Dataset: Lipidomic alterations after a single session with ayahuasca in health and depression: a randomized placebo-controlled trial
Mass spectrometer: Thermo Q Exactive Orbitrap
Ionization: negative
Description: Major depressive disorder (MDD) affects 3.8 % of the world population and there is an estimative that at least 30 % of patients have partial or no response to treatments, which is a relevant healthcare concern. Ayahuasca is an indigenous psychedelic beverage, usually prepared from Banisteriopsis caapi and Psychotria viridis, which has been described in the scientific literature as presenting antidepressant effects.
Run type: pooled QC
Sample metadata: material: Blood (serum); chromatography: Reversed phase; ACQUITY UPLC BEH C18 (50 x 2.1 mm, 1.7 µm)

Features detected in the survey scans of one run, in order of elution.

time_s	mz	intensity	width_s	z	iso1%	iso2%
607	283.192	1.9e5	20	-	-	-
607	300.263	1.8e5	24	-	-	-
607	490.251	1.4e5	16	-	-	-
607	289.129	1.4e5	7	-	-	-
607	178.095	1.3e5	14	-	-	-
607	141.024	1.2e5	35	-	-	-
607	141.011	2.9e5	13	-	-	-
607	239.129	2.0e5	12	-	-	-
607	199.134	2.0e5	28	-	-	-
607	361.187	1.5e5	4	-	-	-
608	445.258	2.1e5	9	-	-	-
608	671.296	2.0e5	31	-	-	-
608	431.030	1.7e5	13	-	-	-
608	213.015	1.4e5	6	-	-	-
609	510.355	3.6e5	19	-	-	-
609	561.326	3.5e5	14	-	-	-
609	343.176	1.9e5	17	-	-	-
609	769.316	1.7e5	8	-	-	-
609	447.334	3.7e5	24	1	48	-
609	299.150	2.4e5	18	-	-	-
609	359.208	1.7e5	7	-	-	-
609	200.174	1.6e5	14	-	-	-
609	285.207	1.6e5	24	-	-	-
610	213.026	3.6e5	61	-	-	-
610	380.033	3.4e5	81	-	-	-
610	537.312	2.2e5	5	-	-	-
610	495.345	1.8e5	4	-	-	-
610	762.599	1.8e5	16	-	-	-
610	512.328	1.6e5	14	-	-	-
610	677.291	1.4e5	8	-	-	-
610	837.326	1.4e5	8	-	-	-
611	101.061	2.1e5	90	-	-	-
611	135.045	2.0e5	27	-	-	-
611	301.166	1.7e5	11	-	-	-
611	563.284	1.7e5	44	-	-	-
611	375.203	1.6e5	36	-	-	-
611	194.989	1.3e5	10	-	-	-
611	453.395	1.2e5	6	-	-	-
611	126.905	1.2e5	6	-	-	-
612	409.405	3.2e5	31	-	-	-
612	417.322	2.2e5	5	-	-	-
612	257.103	1.8e5	39	-	-	-
612	445.243	1.8e5	11	-	-	-
612	550.529	2.2e5	31	-	-	-
613	257.140	2.0e5	26	-	-	-
613	686.568	1.9e5	9	-	-	-
613	407.265	1.6e5	5	-	-	-
614	269.013	1.9e5	6	-	-	-
614	331.176	1.8e5	16	-	-	-
614	126.987	1.7e5	4	-	-	-
614	327.254	1.7e5	12	-	-	-
614	301.078	1.5e5	11	-	-	-
614	112.982	1.3e5	11	-	-	-
614	351.221	2.1e5	4	-	-	-
614	253.217	1.9e5	8	-	-	-
614	301.011	1.7e5	4	-	-	-
615	319.034	3.3e5	9	-	-	-
615	415.234	2.5e5	27	-	-	-
615	495.337	2.2e5	22	-	-	-
615	216.004	2.1e5	18	-	-	-
615	298.156	1.8e5	50	-	-	-
615	297.008	1.6e5	6	-	-	-
615	536.388	1.6e5	9	-	-	-
616	711.342	2.1e5	6	-	-	-
616	538.392	1.8e5	9	-	-	-
617	354.014	1.7e5	24	-	-	-
617	215.129	1.6e5	32	-	-	-
617	368.362	2.2e5	9	-	-	-
617	507.478	1.9e5	8	-	-	-
617	431.228	1.9e5	23	-	-	-
617	360.017	1.9e5	75	-	-	-
617	465.352	1.8e5	4	-	-	-
617	464.016	1.7e5	4	-	-	-
617	347.171	1.5e5	9	-	-	-
618	217.012	4.0e5	66	-	-	-
618	183.033	2.4e5	16	-	-	-
618	376.891	2.1e5	9	-	-	-
618	393.268	2.1e5	9	-	-	-
618	473.281	1.9e5	17	-	-	-
618	203.983	1.9e5	10	-	-	-
619	173.045	2.3e5	14	-	-	-
619	157.051	2.0e5	22	-	-	-
619	562.288	1.7e5	11	-	-	-
619	389.290	1.5e5	4	-	-	-
619	423.421	4.0e5	21	1	43	-
619	659.550	2.9e5	12	-	-	-
619	328.959	2.6e5	6	-	-	-
619	684.597	2.3e5	19	-	-	-
619	373.011	2.2e5	4	-	-	-
619	300.081	2.2e5	36	-	-	-
619	275.026	2.0e5	11	-	-	-
619	325.311	1.9e5	14	-	-	-
620	351.221	2.5e5	6	-	-	-
620	287.912	2.5e5	15	-	-	-
620	431.030	2.1e5	6	-	-	-
620	113.061	2.1e5	30	-	-	-
620	430.836	2.0e5	3	-	-	-
620	345.156	1.7e5	38	-	-	-
621	522.239	1.8e5	4	-	-	-
621	245.103	1.7e5	8	-	-	-
621	360.879	1.6e5	4	-	-	-
622	355.011	3.6e5	70	-	-	-
622	290.883	3.4e5	49	-	-	-
622	650.799	2.0e5	9	-	-	-
622	209.934	1.9e5	19	-	-	-
622	242.176	1.7e5	5	-	-	-
622	156.944	3.0e5	48	-	-	-
622	478.986	2.5e5	27	-	-	-
622	371.868	2.4e5	9	-	-	-
622	445.243	2.3e5	4	-	-	-
622	346.879	2.3e5	7	-	-	-
622	217.088	2.3e5	17	-	-	-
623	468.837	3.3e5	13	-	-	-
623	304.964	3.2e5	12	-	-	-
623	336.952	3.1e5	35	-	-	-
623	378.985	2.7e5	7	-	-	-
623	549.526	2.4e5	11	-	-	-
623	644.357	2.2e5	24	-	-	-
623	254.907	2.1e5	17	-	-	-
624	428.915	4.4e5	6	-	-	-
624	318.037	3.4e5	50	-	-	-
624	369.301	3.1e5	27	-	-	-
624	418.955	2.8e5	29	-	-	-
624	483.002	2.7e5	9	-	-	-
624	314.873	2.6e5	16	-	-	-
624	381.338	3.3e5	34	-	-	-
624	526.331	3.2e5	29	-	-	-
624	973.784	2.9e5	4	-	-	-
624	364.889	2.4e5	17	-	-	-
624	276.959	2.3e5	12	-	-	-
624	217.090	2.1e5	3	-	-	-
624	217.017	1.7e5	6	-	-	-
625	375.894	3.4e5	48	-	-	-
625	472.917	3.2e5	43	-	-	-
625	199.098	3.0e5	18	-	-	-
625	329.161	2.5e5	27	-	-	-
625	661.614	2.5e5	5	-	-	-
625	269.013	2.0e5	6	-	-	-
625	465.040	1.9e5	23	-	-	-
625	382.915	1.8e5	7	-	-	-
625	257.103	1.8e5	5	-	-	-
625	202.997	1.7e5	12	-	-	-
626	338.914	3.6e5	33	-	-	-
626	312.899	3.3e5	33	-	-	-
626	465.431	3.0e5	18	-	-	-
626	316.924	2.6e5	11	-	-	-
626	203.983	2.4e5	7	-	-	-
626	301.011	2.4e5	9	-	-	-
627	765.341	3.8e5	22	-	-	-
627	695.630	2.9e5	6	-	-	-
627	471.283	2.7e5	10	-	-	-
627	490.818	2.6e5	9	-	-	-
627	572.822	2.5e5	5	-	-	-
627	457.999	2.4e5	23	-	-	-
627	437.276	2.2e5	31	-	-	-
627	643.355	4.2e5	28	-	-	-
627	328.959	3.5e5	35	-	-	-
627	257.140	2.8e5	6	-	-	-
627	375.202	2.1e5	11	-	-	-
628	510.919	3.3e5	24	-	-	-
628	417.322	3.1e5	7	-	-	-
628	328.885	3.0e5	20	-	-	-
628	632.843	2.4e5	9	-	-	-
628	671.296	2.3e5	6	-	-	-
628	537.678	2.2e5	4	-	-	-
628	187.098	1.9e5	37	-	-	-
629	480.325	4.2e5	39	-	-	-
629	661.347	4.2e5	9	-	-	-
629	697.328	3.2e5	17	-	-	-
629	766.343	3.0e5	9	-	-	-
629	354.926	2.3e5	18	-	-	-
629	315.927	4.3e5	35	-	-	-
629	294.888	3.6e5	35	-	-	-
629	819.313	3.4e5	15	-	-	-
629	711.342	3.2e5	21	-	-	-
629	621.207	3.2e5	25	-	-	-
629	375.294	3.1e5	22	-	-	-
629	314.981	3.0e5	31	-	-	-
629	602.310	3.0e5	8	-	-	-
629	804.262	2.5e5	25	-	-	-
629	101.061	2.3e5	13	-	-	-
630	520.242	4.3e5	26	-	-	-
630	639.264	4.0e5	20	-	-	-
630	550.840	4.0e5	28	-	-	-
630	663.629	3.9e5	8	-	-	-
630	556.857	3.8e5	30	-	-	-
630	389.077	3.5e5	70	-	-	-
630	925.631	3.1e5	10	1	87	-
630	217.108	2.5e5	5	-	-	-
630	690.560	2.5e5	5	-	-	-
630	198.976	2.4e5	7	-	-	-
631	255.949	4.1e5	43	-	-	-
631	314.916	3.6e5	41	-	-	-
631	442.980	3.5e5	33	-	-	-
631	547.261	3.0e5	7	-	-	-
631	597.217	2.3e5	13	-	-	-
631	124.848	2.2e5	12	-	-	-
631	196.994	4.2e5	43	-	-	-
631	256.946	4.0e5	50	-	-	-
631	291.008	3.9e5	52	-	-	-
631	487.290	3.3e5	15	-	-	-
631	478.985	3.1e5	6	-	-	-
631	235.954	2.8e5	10	-	-	-
632	567.378	3.6e5	29	-	-	-
632	661.526	3.5e5	25	-	-	-
632	372.886	3.4e5	39	-	-	-
632	562.289	2.9e5	5	-	-	-
632	650.799	2.6e5	9	-	-	-
632	595.276	2.3e5	7	-	-	-
633	332.884	3.4e5	21	-	-	-
633	684.598	3.4e5	38	-	-	-
633	733.566	3.2e5	26	-	-	-
633	268.901	2.9e5	26	-	-	-
633	437.026	2.8e5	31	-	-	-
633	465.431	2.6e5	3	-	-	-
633	868.607	2.5e5	13	-	-	-
633	330.947	2.4e5	21	-	-	-
633	712.306	2.3e5	6	-	-	-
633	717.338	2.1e5	4	-	-	-
633	465.576	2.0e5	8	-	-	-
634	561.452	3.9e5	13	-	-	-
634	689.558	3.8e5	26	-	-	-
634	707.656	3.2e5	5	-	-	-
634	618.325	3.1e5	6	-	-	-
634	373.011	2.9e5	19	-	-	-
634	334.939	2.8e5	32	-	-	-
634	440.950	2.7e5	9	-	-	-
634	358.962	2.7e5	3	-	-	-
634	561.326	2.4e5	16	-	-	-
634	997.828	2.4e5	5	-	-	-
634	151.040	2.3e5	7	-	-	-
634	276.959	2.0e5	3	-	-	-
634	551.363	4.4e5	33	-	-	-
634	412.950	4.3e5	38	-	-	-
634	469.311	4.3e5	13	-	-	-
634	209.004	3.8e5	38	-	-	-
634	396.876	3.4e5	45	-	-	-
634	174.992	3.0e5	26	-	-	-
634	689.310	2.8e5	25	-	-	-
634	403.197	2.7e5	13	-	-	-
634	275.026	2.6e5	36	-	-	-
634	364.889	2.6e5	6	-	-	-
634	216.989	2.6e5	8	-	-	-
634	297.008	2.4e5	19	-	-	-
634	382.915	2.3e5	5	-	-	-
635	445.258	3.3e5	20	-	-	-
635	204.000	3.0e5	16	-	-	-
635	140.972	2.7e5	40	-	-	-
635	304.964	2.7e5	23	-	-	-
635	430.851	2.4e5	3	-	-	-
636	416.942	3.5e5	38	-	-	-
636	301.166	2.8e5	5	-	-	-
636	727.282	2.6e5	9	-	-	-
636	331.176	2.5e5	10	-	-	-
636	415.887	2.5e5	25	-	-	-
636	316.925	2.5e5	9	-	-	-
636	750.304	3.7e5	25	-	-	-
636	500.916	2.8e5	8	-	-	-
637	568.353	4.1e5	22	-	-	-
637	334.993	3.5e5	55	-	-	-
637	437.276	3.3e5	5	-	-	-
637	203.991	3.3e5	41	-	-	-
637	459.327	3.2e5	45	-	-	-
637	457.999	3.1e5	40	-	-	-
637	376.891	2.8e5	6	-	-	-
637	407.283	2.6e5	24	-	-	-
638	531.284	3.5e5	49	-	-	-
638	156.998	2.3e5	9	-	-	-
639	350.948	3.2e5	42	-	-	-
639	156.001	3.1e5	41	-	-	-
639	378.985	2.7e5	17	-	-	-
639	300.912	2.6e5	28	-	-	-
639	203.030	2.1e5	6	-	-	-
639	608.454	3.4e5	4	-	-	-
639	572.877	3.3e5	45	-	-	-
639	557.300	3.0e5	31	-	-	-
639	445.243	2.4e5	4	-	-	-
639	271.228	2.4e5	8	-	-	-
639	183.103	2.1e5	5	-	-	-
640	711.304	4.0e5	26	-	-	-
640	703.660	3.0e5	4	-	-	-
640	563.275	2.9e5	11	-	-	-
640	224.023	2.7e5	44	-	-	-
640	592.922	2.5e5	17	-	-	-
640	547.262	2.1e5	5	-	-	-
640	461.240	2.0e5	5	-	-	-
640	469.311	1.9e5	9	-	-	-
641	435.861	2.8e5	4	-	-	-
641	259.119	2.5e5	9	-	-	-
641	483.002	2.4e5	13	-	-	-
641	751.307	2.1e5	8	-	-	-
641	275.971	2.1e5	6	-	-	-
641	724.288	4.1e5	23	-	-	-
641	769.367	3.0e5	22	-	-	-
641	632.843	2.5e5	4	-	-	-
641	185.118	2.5e5	12	-	-	-
642	511.331	3.4e5	24	-	-	-
642	228.205	3.0e5	18	-	-	-
642	762.507	2.8e5	4	-	-	-
642	174.992	2.2e5	8	-	-	-
642	712.306	2.0e5	4	-	-	-
643	371.171	3.2e5	21	-	-	-
643	612.367	2.8e5	20	-	-	-
643	568.947	2.1e5	7	-	-	-
643	552.365	1.9e5	4	-	-	-
644	396.983	4.0e5	49	-	-	-
644	492.962	3.9e5	50	-	-	-
644	301.011	2.8e5	26	-	-	-
644	389.182	2.4e5	14	-	-	-
644	141.024	2.3e5	14	-	-	-
644	371.208	2.1e5	9	-	-	-
644	465.040	1.7e5	6	-	-	-
645	873.303	4.0e5	13	1	81	-
645	647.635	2.6e5	12	-	-	-
645	254.907	2.3e5	11	-	-	-
645	761.703	2.3e5	9	-	-	-
645	402.998	2.0e5	4	-	-	-
646	749.702	3.2e5	8	-	-	-
646	487.290	2.9e5	11	-	-	-
646	358.962	2.6e5	3	-	-	-
646	706.679	2.6e5	5	-	-	-
646	150.002	2.3e5	9	-	-	-
646	385.002	2.0e5	11	-	-	-
646	509.360	4.0e5	4	-	-	-
646	396.393	3.6e5	7	-	-	-
646	239.129	3.2e5	9	-	-	-
646	549.525	3.1e5	31	-	-	-
646	418.955	2.8e5	14	-	-	-
646	440.949	2.5e5	25	-	-	-
647	465.280	3.8e5	9	-	-	-
647	661.526	3.2e5	18	-	-	-
647	252.979	3.0e5	26	-	-	-
647	759.349	2.0e5	7	-	-	-
648	496.890	3.6e5	42	-	-	-
648	689.557	3.2e5	31	-	-	-
648	375.166	2.7e5	14	-	-	-
648	283.192	2.6e5	13	-	-	-
648	125.043	2.6e5	15	-	-	-
648	255.124	2.3e5	10	-	-	-
648	563.276	1.9e5	3	-	-	-
649	285.026	4.4e5	58	-	-	-
649	302.999	3.8e5	48	-	-	-
649	362.982	4.0e5	102	-	-	-
649	875.301	3.4e5	16	1	61	-
649	217.088	2.6e5	64	-	-	-
649	229.108	2.4e5	8	-	-	-
649	429.213	2.2e5	11	-	-	-
649	178.943	2.0e5	8	-	-	-
650	373.011	2.4e5	16	-	-	-
650	475.255	2.3e5	8	-	-	-
650	484.312	2.3e5	6	-	-	-
650	215.129	2.2e5	6	-	-	-
650	305.161	2.1e5	9	-	-	-
651	284.030	3.8e5	43	-	-	-
651	445.258	2.9e5	9	-	-	-
651	303.145	2.7e5	8	-	-	-
651	285.207	2.5e5	9	-	-	-
651	361.223	2.2e5	10	-	-	-
651	543.319	2.2e5	4	-	-	-
651	178.124	1.8e5	7	-	-	-
651	216.920	1.6e5	4	-	-	-
651	623.573	4.1e5	5	-	-	-
651	627.521	3.8e5	5	-	-	-
651	639.264	2.8e5	8	-	-	-
651	651.246	2.5e5	9	-	-	-
651	407.283	2.3e5	17	-	-	-
651	316.925	2.2e5	4	-	-	-
652	605.463	4.0e5	11	-	-	-
652	653.536	3.7e5	5	-	-	-
652	311.296	3.5e5	30	-	-	-
652	353.930	3.0e5	9	-	-	-
652	438.967	2.9e5	9	-	-	-
652	203.030	2.2e5	9	-	-	-
652	358.962	2.1e5	7	-	-	-
652	101.061	1.9e5	7	-	-	-
653	621.002	2.9e5	31	-	-	-
653	745.708	2.8e5	11	-	-	-
653	299.186	2.5e5	6	-	-	-
653	500.916	2.4e5	5	-	-	-
653	561.327	2.1e5	10	-	-	-
653	494.502	3.4e5	10	-	-	-
653	331.176	3.1e5	11	-	-	-
653	437.026	2.6e5	10	-	-	-
653	168.914	2.4e5	9	-	-	-
653	194.989	2.3e5	6	-	-	-
653	141.062	2.2e5	68	-	-	-
653	301.129	2.1e5	6	-	-	-
653	868.607	2.0e5	5	-	-	-
653	442.980	2.0e5	4	-	-	-
653	199.053	1.9e5	8	-	-	-
654	747.723	4.1e5	10	-	-	-
654	203.983	2.7e5	12	-	-	-
654	183.033	2.4e5	11	-	-	-
654	621.208	2.2e5	8	-	-	-
654	301.078	2.1e5	14	-	-	-
655	141.012	3.3e5	9	-	-	-
655	173.118	3.1e5	11	-	-	-
655	257.052	2.5e5	27	-	-	-
655	497.168	2.3e5	8	-	-	-
655	314.981	2.1e5	7	-	-	-
